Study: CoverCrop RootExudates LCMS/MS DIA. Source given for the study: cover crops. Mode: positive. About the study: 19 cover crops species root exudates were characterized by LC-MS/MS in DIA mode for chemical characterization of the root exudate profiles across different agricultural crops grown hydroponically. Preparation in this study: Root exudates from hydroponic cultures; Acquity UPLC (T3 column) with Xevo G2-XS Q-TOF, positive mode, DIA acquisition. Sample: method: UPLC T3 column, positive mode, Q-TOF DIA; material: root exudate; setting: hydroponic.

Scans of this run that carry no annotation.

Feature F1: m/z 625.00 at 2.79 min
peaks = [(84.9599, 12), (115.0539, 6), (143.0731, 7), (144.0808, 29), (201.0465, 11), (261.1315, 100), (262.1352, 11), (275.1112, 13), (279.0933, 12), (391.1581, 8)]

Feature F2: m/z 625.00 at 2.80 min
peaks = [(84.9606, 12), (143.0739, 7), (144.0810, 27), (201.0472, 9), (217.1014, 6), (261.1317, 100), (262.1350, 11), (275.1105, 15), (279.0938, 10), (391.1577, 7)]

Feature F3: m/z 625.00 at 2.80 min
peaks = [(84.9599, 11), (143.0731, 7), (144.0808, 27), (201.0474, 9), (217.1030, 6), (261.1313, 100), (262.1348, 11), (275.1104, 21), (279.0938, 10), (391.1582, 8)]

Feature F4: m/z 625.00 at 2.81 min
peaks = [(84.9604, 10), (143.0731, 7), (144.0809, 25), (201.0476, 9), (217.1021, 7), (261.1317, 100), (262.1349, 11), (275.1109, 23), (279.0942, 9), (391.1582, 7)]

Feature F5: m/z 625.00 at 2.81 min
peaks = [(84.9598, 9), (143.0732, 7), (144.0807, 23), (201.0469, 7), (261.1315, 100), (262.1349, 12), (275.1113, 20), (279.0943, 8), (281.1010, 6), (391.1581, 8)]

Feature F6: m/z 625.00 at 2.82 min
peaks = [(84.9596, 8), (136.0625, 6), (143.0736, 6), (144.0809, 23), (201.0466, 7), (261.1316, 100), (262.1346, 12), (275.1105, 13), (279.0937, 7), (391.1582, 7)]

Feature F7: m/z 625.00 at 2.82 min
peaks = [(84.9597, 7), (115.0542, 4), (143.0733, 6), (144.0806, 22), (201.0468, 7), (261.1312, 100), (262.1345, 11), (275.1108, 7), (279.0939, 8), (391.1583, 8)]

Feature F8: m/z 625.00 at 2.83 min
peaks = [(84.9601, 7), (115.0542, 4), (136.0719, 4), (143.0738, 6), (144.0812, 20), (201.0466, 6), (261.1316, 100), (262.1354, 12), (279.0934, 6), (391.1574, 7)]

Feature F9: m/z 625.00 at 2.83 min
peaks = [(84.9600, 5), (115.0548, 4), (143.0727, 5), (144.0809, 20), (201.0474, 4), (261.1319, 100), (261.2955, 4), (262.1350, 12), (279.0944, 5), (391.1586, 7)]

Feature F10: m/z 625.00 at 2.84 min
peaks = [(84.9599, 4), (115.0546, 4), (143.0728, 6), (144.0810, 20), (201.0472, 3), (261.1317, 100), (261.2954, 4), (262.1354, 12), (279.0939, 4), (391.1581, 5)]

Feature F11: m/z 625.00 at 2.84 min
peaks = [(84.9600, 4), (115.0544, 4), (127.0542, 3), (143.0735, 7), (144.0811, 26), (261.1317, 100), (261.2953, 4), (262.1350, 13), (279.0939, 4), (391.1569, 6)]

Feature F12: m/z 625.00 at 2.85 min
peaks = [(84.9602, 5), (115.0542, 7), (127.0545, 5), (143.0735, 10), (144.0810, 36), (145.0842, 4), (261.1314, 100), (262.1348, 12), (279.0940, 5), (391.1573, 8)]

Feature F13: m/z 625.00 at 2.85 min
peaks = [(84.9601, 8), (115.0545, 10), (127.0539, 7), (143.0733, 15), (144.0811, 56), (201.0469, 7), (261.1315, 100), (262.1350, 12), (279.0939, 8), (391.1581, 16)]

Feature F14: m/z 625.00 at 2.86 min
peaks = [(84.9596, 17), (115.0542, 19), (128.0516, 11), (143.0730, 27), (144.0810, 95), (201.0467, 15), (261.1315, 100), (262.1345, 11), (279.0940, 19), (391.1570, 41)]

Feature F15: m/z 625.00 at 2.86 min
peaks = [(84.9599, 26), (115.0543, 21), (143.0730, 32), (144.0809, 100), (158.0962, 17), (201.0472, 30), (245.1011, 18), (261.1315, 69), (279.0941, 32), (391.1581, 83)]

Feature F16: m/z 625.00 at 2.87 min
peaks = [(84.9601, 30), (115.0542, 18), (143.0729, 21), (144.0807, 59), (158.0968, 19), (201.0475, 31), (245.1004, 18), (261.1313, 30), (279.0938, 32), (391.1574, 100)]

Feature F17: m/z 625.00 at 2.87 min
peaks = [(84.9600, 25), (143.0733, 17), (144.0811, 29), (158.0968, 28), (201.0472, 23), (221.0814, 15), (245.1001, 19), (279.0939, 26), (391.1580, 100), (392.1620, 18)]

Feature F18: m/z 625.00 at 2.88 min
peaks = [(84.9599, 26), (120.0814, 18), (144.0805, 15), (158.0968, 32), (201.0469, 23), (221.0817, 18), (245.1011, 18), (279.0939, 26), (391.1578, 100), (393.2468, 16)]

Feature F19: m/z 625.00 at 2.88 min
peaks = [(84.9601, 24), (158.0967, 42), (201.0474, 24), (221.0820, 22), (245.1004, 17), (279.0932, 24), (281.1476, 19), (391.1577, 100), (392.1618, 17), (393.2470, 18)]

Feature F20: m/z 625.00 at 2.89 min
peaks = [(84.9601, 25), (143.0738, 19), (158.0969, 56), (201.0464, 24), (221.0821, 31), (245.1005, 18), (279.0939, 24), (281.1479, 28), (391.1576, 100), (393.2475, 18)]

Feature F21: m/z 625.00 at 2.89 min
peaks = [(84.9598, 23), (115.0538, 18), (143.0730, 23), (158.0966, 72), (201.0464, 20), (221.0817, 33), (279.0936, 24), (281.1477, 29), (391.1579, 100), (393.2479, 19)]

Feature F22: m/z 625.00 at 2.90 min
peaks = [(84.9602, 21), (115.0545, 21), (143.0736, 26), (158.0968, 90), (201.0466, 19), (221.0819, 28), (245.0999, 17), (279.0945, 21), (281.1479, 21), (391.1581, 100)]

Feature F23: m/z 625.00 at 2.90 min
peaks = [(84.9597, 42), (86.0967, 14), (115.0543, 20), (143.0732, 26), (158.0969, 100), (221.0822, 18), (245.1015, 15), (279.0938, 17), (309.0990, 22), (391.1585, 83)]

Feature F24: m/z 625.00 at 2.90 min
peaks = [(84.9601, 15), (115.0547, 23), (143.0731, 28), (158.0966, 100), (201.0473, 14), (221.0822, 18), (245.1013, 14), (279.0934, 16), (309.0970, 29), (391.1574, 82)]

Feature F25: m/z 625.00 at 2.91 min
peaks = [(115.0547, 20), (143.0733, 28), (157.0885, 13), (158.0965, 100), (159.0996, 12), (190.1227, 14), (221.0814, 12), (279.0942, 12), (309.0973, 23), (391.1576, 77)]

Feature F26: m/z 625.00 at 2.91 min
peaks = [(115.0541, 21), (143.0732, 28), (157.0886, 12), (158.0966, 100), (159.0996, 12), (190.1228, 15), (245.1002, 12), (309.0968, 15), (391.1579, 74), (392.1612, 12)]

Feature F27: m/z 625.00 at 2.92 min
peaks = [(115.0545, 22), (143.0731, 29), (157.0891, 13), (158.0967, 100), (159.0998, 12), (190.1231, 18), (245.1007, 13), (279.0938, 12), (391.1576, 79), (392.1611, 13)]

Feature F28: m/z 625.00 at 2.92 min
peaks = [(84.9602, 10), (115.0546, 21), (143.0734, 28), (157.0882, 12), (158.0969, 100), (159.0998, 12), (190.1231, 16), (245.1007, 12), (391.1579, 81), (392.1617, 13)]

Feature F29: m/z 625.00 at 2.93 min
peaks = [(84.9603, 9), (115.0544, 21), (143.0731, 29), (157.0887, 12), (158.0968, 100), (159.1001, 12), (190.1233, 13), (245.1001, 12), (391.1578, 75), (392.1617, 12)]

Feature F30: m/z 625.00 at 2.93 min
peaks = [(84.9603, 8), (115.0545, 20), (143.0732, 28), (157.0884, 13), (158.0968, 100), (159.1004, 13), (190.1230, 9), (245.1003, 11), (391.1577, 75), (392.1611, 11)]

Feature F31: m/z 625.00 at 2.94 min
peaks = [(84.9603, 8), (115.0545, 21), (143.0732, 28), (157.0890, 13), (158.0969, 100), (159.1002, 12), (245.1004, 11), (279.0953, 9), (391.1579, 76), (392.1610, 11)]

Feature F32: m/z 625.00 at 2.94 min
peaks = [(115.0544, 21), (143.0735, 28), (157.0886, 12), (158.0968, 100), (159.1000, 12), (201.0471, 9), (245.1001, 15), (279.0946, 10), (391.1579, 97), (392.1613, 16)]

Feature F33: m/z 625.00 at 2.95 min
peaks = [(84.9604, 9), (115.0549, 14), (143.0733, 20), (157.0889, 7), (158.0968, 67), (159.0997, 8), (245.1004, 15), (279.0942, 8), (391.1577, 100), (392.1613, 15)]

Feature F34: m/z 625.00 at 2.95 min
peaks = [(84.9604, 7), (115.0547, 9), (143.0731, 11), (157.0889, 5), (158.0967, 40), (201.0468, 6), (245.1004, 15), (279.0935, 7), (391.1576, 100), (392.1615, 16)]

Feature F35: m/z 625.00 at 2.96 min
peaks = [(84.9602, 6), (115.0545, 6), (143.0729, 7), (158.0968, 23), (201.0469, 6), (245.1005, 14), (279.0946, 7), (319.1373, 5), (391.1580, 100), (392.1617, 16)]

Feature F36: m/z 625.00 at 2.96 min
peaks = [(84.9602, 6), (143.0732, 5), (158.0966, 14), (169.0765, 5), (201.0473, 6), (245.1001, 14), (279.0936, 7), (319.1364, 5), (391.1577, 100), (392.1613, 15)]

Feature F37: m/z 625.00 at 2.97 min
peaks = [(84.9600, 5), (120.0809, 4), (158.0968, 9), (169.0770, 4), (201.0476, 4), (245.1002, 14), (279.0945, 5), (319.1368, 4), (391.1577, 100), (392.1611, 16)]

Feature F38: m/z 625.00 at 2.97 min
peaks = [(84.9602, 3), (158.0971, 4), (169.0762, 3), (201.0468, 3), (245.1006, 14), (279.0942, 4), (391.1579, 100), (391.3582, 4), (392.1612, 16), (393.1628, 3)]

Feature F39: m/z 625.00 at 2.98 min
peaks = [(158.0967, 2), (169.0763, 3), (201.0466, 3), (245.1002, 14), (279.0938, 3), (388.1490, 3), (391.1577, 100), (391.3578, 4), (392.1613, 17), (393.1630, 3)]

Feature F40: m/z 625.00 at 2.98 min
peaks = [(169.0764, 3), (201.0476, 2), (245.1004, 13), (279.0939, 2), (281.1476, 2), (388.1488, 3), (391.1582, 100), (391.3583, 4), (392.1615, 16), (393.1633, 3)]

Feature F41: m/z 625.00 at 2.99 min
peaks = [(84.9603, 3), (169.0763, 4), (245.1000, 13), (279.0945, 3), (281.1477, 3), (319.1375, 3), (391.1579, 100), (391.3582, 4), (392.1613, 16), (393.1631, 3)]

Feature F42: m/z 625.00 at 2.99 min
peaks = [(84.9600, 6), (158.0963, 4), (169.0759, 6), (201.0472, 6), (245.1003, 14), (279.0941, 7), (281.1476, 5), (319.1364, 7), (391.1575, 100), (392.1611, 15)]

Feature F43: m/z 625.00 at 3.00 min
peaks = [(84.9601, 13), (136.0762, 9), (158.0965, 10), (169.0769, 10), (201.0464, 13), (245.1009, 16), (279.0937, 15), (319.1370, 18), (391.1576, 100), (392.1617, 15)]

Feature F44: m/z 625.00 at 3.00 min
peaks = [(84.9606, 39), (136.0761, 30), (158.0970, 24), (201.0478, 34), (221.0818, 26), (279.0940, 38), (305.1570, 27), (319.1371, 54), (391.1579, 100), (393.2481, 28)]

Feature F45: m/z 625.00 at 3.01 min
peaks = [(84.9601, 58), (136.0762, 35), (158.0967, 37), (201.0471, 56), (221.0820, 49), (279.0941, 52), (305.1574, 54), (319.1369, 100), (391.1576, 54), (393.2473, 43)]

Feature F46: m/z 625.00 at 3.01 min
peaks = [(84.9599, 58), (136.0754, 26), (158.0967, 31), (195.0647, 22), (201.0471, 56), (221.0820, 49), (279.0939, 52), (305.1581, 52), (319.1372, 100), (393.2481, 43)]

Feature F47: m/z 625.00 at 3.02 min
peaks = [(84.9603, 47), (158.0967, 22), (195.0659, 27), (201.0475, 47), (221.0817, 34), (279.0937, 48), (295.1199, 18), (305.1572, 66), (319.1369, 100), (393.2483, 44)]

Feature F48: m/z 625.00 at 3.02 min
peaks = [(84.9599, 46), (140.0693, 16), (158.0958, 21), (195.0664, 22), (201.0469, 41), (221.0817, 25), (279.0930, 46), (305.1573, 83), (319.1364, 100), (393.2464, 45)]

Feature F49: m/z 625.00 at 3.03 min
peaks = [(84.9599, 50), (116.0699, 16), (158.0968, 21), (195.0652, 19), (201.0471, 39), (221.0807, 19), (279.0943, 44), (305.1576, 100), (319.1366, 100), (393.2471, 46)]

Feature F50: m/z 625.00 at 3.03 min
peaks = [(84.9603, 36), (158.0963, 14), (195.0651, 15), (201.0473, 32), (221.0827, 14), (279.0935, 33), (305.1575, 100), (319.1371, 85), (393.2471, 37), (579.1895, 15)]

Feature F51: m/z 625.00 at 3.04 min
peaks = [(84.9600, 29), (158.0961, 11), (195.0664, 12), (201.0470, 24), (279.0945, 29), (305.1577, 100), (306.1607, 13), (319.1369, 76), (393.2468, 31), (579.1901, 12)]

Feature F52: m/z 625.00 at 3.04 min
peaks = [(84.9601, 24), (130.0503, 10), (158.0958, 9), (201.0468, 19), (279.0936, 21), (305.1577, 100), (306.1620, 12), (319.1368, 73), (320.1402, 10), (393.2473, 24)]

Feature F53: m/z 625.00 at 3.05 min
peaks = [(84.9600, 19), (158.0969, 9), (201.0471, 17), (275.1100, 10), (279.0938, 20), (305.1573, 100), (306.1618, 13), (319.1367, 84), (320.1391, 11), (393.2471, 22)]

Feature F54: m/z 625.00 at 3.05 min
peaks = [(84.9602, 17), (158.0966, 8), (201.0472, 15), (275.1115, 9), (279.0942, 17), (305.1574, 100), (306.1611, 14), (319.1365, 73), (320.1397, 10), (393.2469, 16)]

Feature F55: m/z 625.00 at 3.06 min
peaks = [(84.9600, 14), (130.0499, 6), (201.0475, 12), (275.1111, 6), (279.0934, 14), (305.1573, 100), (306.1615, 13), (309.0966, 8), (319.1368, 54), (393.2465, 13)]

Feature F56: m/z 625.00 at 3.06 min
peaks = [(84.9601, 12), (130.0508, 7), (201.0474, 10), (221.0822, 7), (279.0935, 11), (305.1576, 100), (306.1607, 12), (309.0964, 11), (319.1364, 32), (393.2482, 11)]

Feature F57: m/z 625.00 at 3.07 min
peaks = [(84.9598, 10), (195.0644, 5), (201.0471, 9), (221.0822, 7), (279.0931, 11), (305.1572, 100), (306.1614, 13), (309.0972, 11), (319.1365, 19), (393.2464, 10)]

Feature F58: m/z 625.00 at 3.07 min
peaks = [(84.9601, 10), (130.0499, 5), (201.0468, 8), (221.0821, 6), (279.0946, 9), (305.1577, 100), (306.1607, 14), (309.0977, 8), (319.1366, 12), (393.2470, 9)]

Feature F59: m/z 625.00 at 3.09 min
peaks = [(84.9600, 8), (130.0507, 7), (138.0662, 5), (195.0657, 5), (201.0473, 6), (279.0934, 7), (305.1575, 100), (306.1612, 13), (319.1367, 11), (393.2472, 9)]

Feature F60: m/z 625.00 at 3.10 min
peaks = [(84.9601, 8), (130.0499, 7), (138.0657, 6), (195.0660, 5), (201.0467, 6), (279.0941, 8), (305.1575, 100), (306.1608, 13), (319.1368, 11), (393.2471, 10)]
